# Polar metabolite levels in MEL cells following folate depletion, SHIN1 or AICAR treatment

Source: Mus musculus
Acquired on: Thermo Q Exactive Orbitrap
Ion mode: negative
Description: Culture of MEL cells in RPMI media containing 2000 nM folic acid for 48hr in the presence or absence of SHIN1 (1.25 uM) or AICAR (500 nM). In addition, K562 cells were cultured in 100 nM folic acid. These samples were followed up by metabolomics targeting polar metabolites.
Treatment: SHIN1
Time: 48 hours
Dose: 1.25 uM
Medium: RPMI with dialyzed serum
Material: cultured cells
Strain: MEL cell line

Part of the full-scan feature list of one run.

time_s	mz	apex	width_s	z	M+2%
259	320.067	1.9e5	11	-	-
259	464.066	8.5e4	14	-	-
259	233.030	7.1e4	29	-	-
259	259.009	6.6e4	34	-	-
259	485.085	6.2e4	13	-	-
259	160.061	6.1e4	9	-	-
261	477.099	5.4e5	13	1	-
261	359.073	4.0e5	16	1	-
261	298.056	4.0e5	30	-	-
261	270.025	3.5e5	36	-	-
261	229.035	3.1e5	27	-	-
261	407.063	2.6e5	16	-	-
261	240.012	1.5e5	43	-	-
261	343.078	8.7e4	30	-	-
261	406.064	8.4e4	23	-	-
261	365.090	6.2e4	19	-	-
261	290.051	5.9e4	30	-	-
262	330.046	8.7e5	23	1	-
262	232.046	4.9e5	41	-	-
262	157.033	3.6e5	41	-	-
262	423.078	2.2e5	24	-	-
262	305.015	1.6e5	26	-	-
262	393.031	1.3e5	26	-	-
262	226.035	1.3e5	31	-	-
262	314.091	1.1e5	21	-	-
262	177.030	9.6e4	16	-	-
264	127.003	6.3e5	7	-	-
264	141.067	2.7e5	14	-	-
264	351.093	1.9e5	54	-	-
264	161.028	1.4e5	39	-	-
264	100.004	1.2e5	44	-	-
264	554.101	9.5e4	16	-	-
264	494.076	7.5e4	20	-	-
264	321.082	6.9e4	29	-	-
264	118.998	6.4e4	13	-	-
265	75.026	3.0e5	20	-	-
265	142.996	2.9e5	27	-	-
265	125.996	2.3e5	21	-	-
265	128.968	8.3e4	19	-	-
265	305.062	8.3e4	21	-	-
265	351.020	7.6e4	23	-	-
265	365.072	7.5e4	29	-	-
265	106.041	7.1e4	60	-	-
266	71.011	1.4e5	24	-	-
268	157.011	1.6e5	24	-	-
268	103.009	1.4e5	16	-	-
268	344.098	1.0e5	36	-	-
268	181.998	8.0e4	29	-	-
269	441.052	6.2e5	20	1	-
269	317.062	3.1e5	26	-	-
269	357.075	1.5e5	14	-	-
269	103.031	1.5e5	24	-	-
269	154.994	9.9e4	23	-	-
269	91.720	7.8e4	17	-	-
269	103.012	7.6e4	23	-	-
269	293.051	7.0e4	13	-	-
271	115.003	7.9e5	11	-	-
271	203.019	7.5e5	9	-	-
271	127.003	7.0e5	9	-	-
271	347.042	3.8e5	13	-	-
271	319.047	3.1e5	11	-	-
271	353.036	2.7e5	20	-	-
271	377.053	1.8e5	27	-	-
271	228.996	1.6e5	19	-	-
271	277.037	1.5e5	24	-	-
271	207.014	1.3e5	17	-	-
271	953.094	1.3e5	7	-	-
271	335.043	1.1e5	16	-	-
271	725.045	1.0e5	38	-	-
271	350.073	7.6e4	37	-	-
271	133.003	7.5e4	9	-	-
272	178.051	6.5e5	36	-	-
272	88.988	2.8e5	26	-	-
272	347.023	2.6e5	19	-	-
272	304.067	2.5e5	53	-	-
272	332.062	2.1e5	38	-	-
272	361.022	1.6e5	10	-	-
272	439.036	1.3e5	13	-	-
272	112.985	8.9e4	47	-	-
272	309.046	8.3e4	26	-	-
272	169.062	8.3e4	34	-	-
272	439.099	7.2e4	7	-	-
274	409.026	9.2e5	14	1	-
274	262.056	2.6e5	63	-	-
274	445.090	2.0e5	11	-	-
274	380.083	1.9e5	21	-	-
274	244.015	1.2e5	33	-	-
275	103.000	6.1e5	20	-	-
275	74.991	4.0e5	14	-	-
275	333.027	2.9e5	50	-	-
275	75.026	2.9e5	10	-	-
275	103.008	2.4e5	23	-	-
275	102.975	2.3e5	13	-	-
275	132.002	1.8e5	23	-	-
275	75.016	1.6e5	19	-	-
275	139.001	1.5e5	34	-	-
275	253.046	1.4e5	43	-	-
275	259.093	1.1e5	9	-	-
276	251.040	8.7e5	21	-	-
276	394.965	5.1e5	16	-	-
276	320.955	4.2e5	43	-	-
276	449.037	3.5e5	18	-	-
276	389.016	2.4e5	20	-	-
276	332.030	1.2e5	24	-	-
276	102.992	1.2e5	16	-	-
276	375.037	1.1e5	28	-	-
276	277.026	7.3e4	7	-	-
278	237.025	5.1e5	13	-	-
278	115.999	4.7e5	11	-	-
278	308.991	4.1e5	16	-	-
278	117.014	2.5e5	11	-	-
278	254.030	2.0e5	14	-	-
278	329.012	1.9e5	17	-	-
278	288.929	1.6e5	18	-	-
278	381.031	1.5e5	34	-	-
278	677.046	1.4e5	21	-	-
278	257.981	1.4e5	14	-	-
278	466.083	1.1e5	17	-	-
278	127.015	9.5e4	41	-	-
278	418.079	9.5e4	11	-	-
279	419.027	5.8e5	16	1	-
279	331.011	5.0e5	11	-	-
279	433.023	4.2e5	18	-	-
279	171.030	4.0e5	24	-	-
279	361.039	3.5e5	24	-	-
279	313.037	3.1e5	17	-	-
279	307.030	2.8e5	14	-	-
279	187.044	2.0e5	20	-	-
279	377.034	1.7e5	18	-	-
279	275.057	1.1e5	16	-	-
279	338.036	1.0e5	9	-	-
279	112.999	9.9e4	24	-	-
279	160.061	9.3e4	10	-	-
279	154.014	9.0e4	78	-	-
279	240.051	9.0e4	29	-	-
279	259.026	8.8e4	13	-	-
281	210.986	6.2e5	31	-	-
281	289.037	5.0e5	21	-	-
281	481.064	1.9e5	18	-	-
281	749.069	1.7e5	10	-	-
281	513.018	1.6e5	14	-	-
281	267.035	1.4e5	10	-	-
281	198.965	9.4e4	33	-	-
282	152.980	4.3e5	38	-	-
282	300.987	4.3e5	10	-	-
282	132.030	3.2e5	16	-	-
282	290.056	3.2e5	16	-	-
282	132.012	2.8e5	10	-	-
282	182.994	2.6e5	11	-	-
282	364.088	2.5e5	43	-	-
282	432.118	2.3e5	27	-	-
282	440.068	2.2e5	20	-	-
282	271.057	1.7e5	33	-	-
282	347.062	1.7e5	37	-	-
282	418.031	1.7e5	11	-	-
282	330.015	1.5e5	16	-	-
282	231.031	9.1e4	17	-	-
282	183.041	7.6e4	31	-	-
282	76.988	7.3e4	9	-	-
282	321.027	6.7e4	7	-	-
282	80.965	5.5e4	56	-	-
284	498.109	5.3e5	14	1	-
284	104.035	4.8e5	16	-	-
284	210.040	3.1e5	18	-	-
284	336.065	2.5e5	31	-	-
284	243.050	2.0e5	19	-	-
284	131.035	1.7e5	14	-	-
284	477.051	1.6e5	21	-	-
284	166.051	1.4e5	18	-	-
284	199.072	1.4e5	21	-	-
284	276.072	1.2e5	36	-	-
284	281.051	1.1e5	18	-	-
284	101.061	9.9e4	13	-	-
284	198.004	9.5e4	19	-	-
284	458.074	8.4e4	50	-	-
284	181.014	7.9e4	9	-	-
284	122.061	7.1e4	14	-	-
285	182.990	6.7e5	41	-	-
285	509.077	4.7e5	19	1	-
285	345.027	4.0e5	20	-	-
285	112.004	3.4e5	21	-	-
285	111.008	2.8e5	11	-	-
285	243.080	2.7e5	24	-	-
285	378.072	1.9e5	26	-	-
285	451.086	1.6e5	20	-	-
285	229.082	1.6e5	20	-	-
285	163.051	1.4e5	24	-	-
285	158.046	1.3e5	33	-	-
285	227.019	1.0e5	33	-	-
285	482.085	1.0e5	11	-	-
285	448.126	9.0e4	20	-	-
285	129.055	8.6e4	55	-	-
285	344.062	7.7e4	56	-	-
285	231.051	7.6e4	16	-	-
285	253.217	7.3e4	39	-	-
286	379.068	7.3e5	21	1	-
286	564.089	6.7e5	24	-	-
286	481.023	4.3e5	27	-	-
286	89.021	4.1e5	9	-	-
286	88.988	3.0e5	20	-	-
286	306.087	2.0e5	17	-	-
286	102.019	1.9e5	24	-	-
286	391.067	1.7e5	21	-	-
286	440.141	1.5e5	26	-	-
286	185.056	1.4e5	11	-	-
286	407.027	1.4e5	23	-	-
286	468.052	1.1e5	29	-	-
286	517.063	9.7e4	16	-	-
286	138.019	9.4e4	24	-	-
286	321.083	8.9e4	17	-	-
286	303.035	7.5e4	20	-	-
286	85.999	5.9e4	110	-	-
288	307.083	8.2e5	23	1	-
288	172.025	3.8e5	33	-	-
288	393.048	3.4e5	37	-	-
288	221.019	2.8e5	27	-	-
288	307.112	2.3e5	46	-	-
288	234.061	1.5e5	13	-	-
288	351.056	7.5e4	27	-	-
288	315.083	6.8e4	10	-	-
289	709.071	3.6e5	38	1	-
289	117.015	3.5e5	19	-	-
289	420.046	3.1e5	27	-	-
289	217.052	2.2e5	14	-	-
289	117.025	2.0e5	13	-	-
289	172.001	1.5e5	27	-	-
289	247.026	1.5e5	26	-	-
289	228.126	1.2e5	33	-	-
289	506.096	1.2e5	16	-	-
289	169.025	1.0e5	16	-	-
289	267.062	9.0e4	16	-	-
289	365.072	6.5e4	14	-	-
289	494.076	6.3e4	26	-	-
289	337.066	6.3e4	31	-	-
289	236.105	5.5e4	33	-	-
291	204.051	8.2e5	30	1	-
291	391.032	8.0e5	17	1	-
291	114.019	6.7e5	42	-	-
291	479.083	4.6e5	23	-	-
291	218.030	4.1e5	27	-	-
291	435.058	2.3e5	36	-	-
291	89.027	2.2e5	19	-	-
291	446.075	2.1e5	20	-	-
291	194.042	1.7e5	21	-	-
291	147.045	1.3e5	19	-	-
291	925.100	1.0e5	14	-	-
292	392.064	5.1e5	20	1	-
292	325.004	2.7e5	33	-	-
292	477.069	2.7e5	27	-	-
292	333.046	2.6e5	27	-	-
292	390.036	2.3e5	14	-	-
292	127.999	2.2e5	16	-	-
292	383.045	1.8e5	36	-	-
292	567.090	1.5e5	21	-	-
292	96.985	1.1e5	11	-	-
292	102.056	9.8e4	62	-	-
292	227.201	9.1e4	91	-	-
292	392.051	8.8e4	40	-	-
292	252.022	8.6e4	17	-	-
292	535.074	8.3e4	16	-	-
292	168.954	6.3e4	16	-	-
293	174.040	5.7e5	36	1	-
293	473.035	2.6e5	27	-	-
293	206.067	2.0e5	31	-	-
293	121.041	1.4e5	43	-	-
293	303.016	1.2e5	21	-	-
293	256.236	7.1e4	76	-	-
295	467.048	5.0e5	31	-	-
295	119.035	2.4e5	37	-	-
295	549.089	1.5e5	37	-	-
295	112.040	1.0e5	62	-	-
295	472.039	7.5e4	19	-	-
295	159.010	6.9e4	20	-	-
295	324.007	6.3e4	21	-	-
296	173.095	5.8e5	16	-	-
296	253.019	2.8e5	34	-	-
296	156.075	1.8e5	11	-	-
296	422.046	1.7e5	31	-	-
296	376.069	1.6e5	19	-	-
296	133.041	1.5e5	13	-	-
296	300.072	1.0e5	23	-	-
296	96.993	1.0e5	26	-	-
296	377.072	8.9e4	46	-	-
296	507.079	8.7e4	10	-	-
296	304.035	6.1e4	11	-	-
298	277.073	1.7e5	33	-	-
298	379.032	1.3e5	108	-	-
298	116.983	1.3e5	53	-	-
298	472.094	1.2e5	24	-	-
298	321.027	1.2e5	20	-	-
298	291.016	1.1e5	14	-	-
298	145.031	8.6e4	34	-	-
298	420.059	7.2e4	26	-	-
298	321.956	7.2e4	13	-	-
298	541.103	6.5e4	17	-	-
298	448.041	6.5e4	9	-	-
298	181.998	6.0e4	55	-	-
298	255.062	5.5e4	56	-	-
299	378.085	7.3e5	29	1	-
299	546.090	1.7e5	20	-	-
299	139.051	1.1e5	34	-	-
299	409.042	1.1e5	33	-	-
299	154.087	8.4e4	60	-	-
299	240.012	6.3e4	37	-	-
301	377.088	1.8e5	30	-	-
301	301.067	1.0e5	43	-	-
301	203.039	9.1e4	40	-	-
301	122.024	8.0e4	20	-	-
301	563.137	7.8e4	19	-	-
301	115.076	6.3e4	140	-	-
301	325.184	5.9e4	66	-	-
301	158.009	5.8e4	59	-	-
301	846.591	5.5e4	33	-	-
302	214.035	4.0e5	46	-	-
302	395.046	3.1e5	23	-	-
302	311.088	2.4e5	22	1	-
302	305.051	1.6e5	49	-	-
302	405.095	1.1e5	23	-	-
302	139.015	1.1e5	20	-	-
302	336.327	9.1e4	59	-	-
302	277.056	9.1e4	69	-	-
302	411.067	8.9e4	31	-	-
302	163.113	7.5e4	59	-	-
302	252.110	6.8e4	14	-	-
302	375.073	6.1e4	30	-	-
302	184.061	5.6e4	10	-	-
303	341.099	7.6e4	22	-	-
305	95.980	3.5e5	73	-	-
305	213.051	6.9e4	46	-	-
306	258.061	4.3e5	35	1	-
306	401.057	2.2e5	29	-	-
306	113.996	1.4e5	104	-	-
306	317.051	7.8e4	49	-	-
308	349.058	6.5e5	29	-	-
308	367.052	3.8e5	26	1	-
308	348.062	1.4e5	27	-	-
308	412.073	7.0e4	24	-	-
308	371.047	5.7e4	46	-	-
309	463.089	2.5e5	17	-	-
309	257.041	8.5e4	22	-	-
311	268.046	7.1e4	32	-	-
311	462.093	6.0e4	16	-	-
311	444.096	5.8e4	19	-	-
312	76.970	4.4e5	76	-	-
312	88.040	1.8e5	65	-	-
312	131.046	1.3e5	16	-	-
312	167.035	8.9e4	36	-	-
312	113.035	8.1e4	59	-	-
312	123.056	7.7e4	47	-	-
312	197.009	7.2e4	30	-	-
314	151.051	3.4e5	19	-	-
314	244.046	3.1e5	42	-	-
314	322.078	3.0e5	52	-	-
314	123.020	2.8e5	16	-	-
314	136.028	2.7e5	16	-	-
314	263.057	2.0e5	17	-	-
314	230.030	1.9e5	39	-	-
314	279.052	1.3e5	17	-	-
314	283.057	1.3e5	38	-	-
314	157.014	1.2e5	26	-	-
314	195.041	1.1e5	17	-	-
314	233.047	8.7e4	16	-	-
314	259.009	8.6e4	32	-	-
314	249.061	7.8e4	49	-	-
314	229.046	7.8e4	59	-	-
314	362.072	7.7e4	78	-	-
314	103.040	7.5e4	52	-	-
314	86.025	7.4e4	78	-	-
314	223.008	7.1e4	37	-	-
314	236.077	6.9e4	51	-	-
314	341.080	6.7e4	32	-	-
314	181.050	6.2e4	35	-	-
314	402.068	6.2e4	30	-	-
314	231.062	6.0e4	19	-	-
315	365.053	4.6e5	40	1	-
315	246.067	3.3e5	9	-	-
315	294.993	3.1e5	75	-	-
315	364.057	1.5e5	22	-	-
315	82.954	1.0e5	17	-	-
315	273.072	9.7e4	65	-	-
315	291.035	8.0e4	37	-	-
315	91.040	7.3e4	17	-	-
315	238.127	6.8e4	84	-	-
315	274.074	6.7e4	12	-	-
315	249.025	6.6e4	37	-	-
315	112.987	5.6e4	9	-	-
316	293.997	7.7e4	65	-	-
316	147.049	7.3e4	46	-	-
318	239.067	3.2e5	45	-	-
318	288.053	2.1e5	35	-	-
318	125.024	1.5e5	25	-	-
318	84.045	1.4e5	56	-	-
318	215.056	1.2e5	20	-	-
319	130.051	5.9e5	45	-	-
319	230.067	2.7e5	40	-	-
319	116.035	2.5e5	74	-	-
319	259.045	2.0e5	43	-	-
319	233.066	7.2e4	19	-	-
319	181.014	5.7e4	43	-	-
321	98.025	5.9e5	56	-	-
